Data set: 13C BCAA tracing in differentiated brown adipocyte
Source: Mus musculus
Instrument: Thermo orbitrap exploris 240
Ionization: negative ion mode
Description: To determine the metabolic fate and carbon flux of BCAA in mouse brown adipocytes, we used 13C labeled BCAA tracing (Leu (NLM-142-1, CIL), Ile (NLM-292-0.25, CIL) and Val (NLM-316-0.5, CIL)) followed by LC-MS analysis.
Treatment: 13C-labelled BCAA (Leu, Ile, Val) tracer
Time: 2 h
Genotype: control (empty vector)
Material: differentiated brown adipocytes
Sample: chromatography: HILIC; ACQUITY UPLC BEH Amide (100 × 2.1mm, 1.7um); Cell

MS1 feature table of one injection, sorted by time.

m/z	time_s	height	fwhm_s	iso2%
96.970	491	7.6e5	7	-
402.995	491	3.7e5	5	-
178.973	491	2.1e5	20	-
87.009	491	2.1e5	12	-
441.033	491	1.8e5	5	-
189.004	491	1.3e5	6	-
112.012	491	1.2e5	18	-
292.995	491	1.0e5	6	-
236.957	491	7.9e4	5	-
202.085	491	7.1e4	23	-
112.986	492	7.9e5	11	-
184.002	492	1.5e5	6	-
218.947	492	1.1e5	5	-
289.116	492	9.6e4	2	-
140.012	493	5.5e5	7	-
222.015	493	2.7e5	7	-
610.113	493	1.9e5	4	-
237.989	493	1.2e5	7	-
304.018	493	1.0e5	7	-
259.971	493	1.0e5	6	-
260.976	493	9.2e4	20	-
217.989	494	8.6e4	7	-
155.002	496	1.0e6	20	-
259.023	496	2.9e5	5	-
310.958	496	2.5e5	7	-
469.027	496	1.4e5	2	-
495.956	496	1.0e5	5	-
257.007	496	7.1e4	6	-
601.009	497	6.1e5	3	-
184.986	497	4.1e5	6	-
289.010	497	2.7e5	3	-
191.014	497	1.4e5	14	-
425.080	497	1.1e5	8	-
418.006	497	8.5e4	4	-
394.978	497	8.4e4	4	-
270.986	497	8.1e4	3	-
406.542	497	7.5e4	3	-
412.989	497	7.4e4	3	-
347.002	497	6.9e4	7	-
376.030	498	9.7e4	4	-
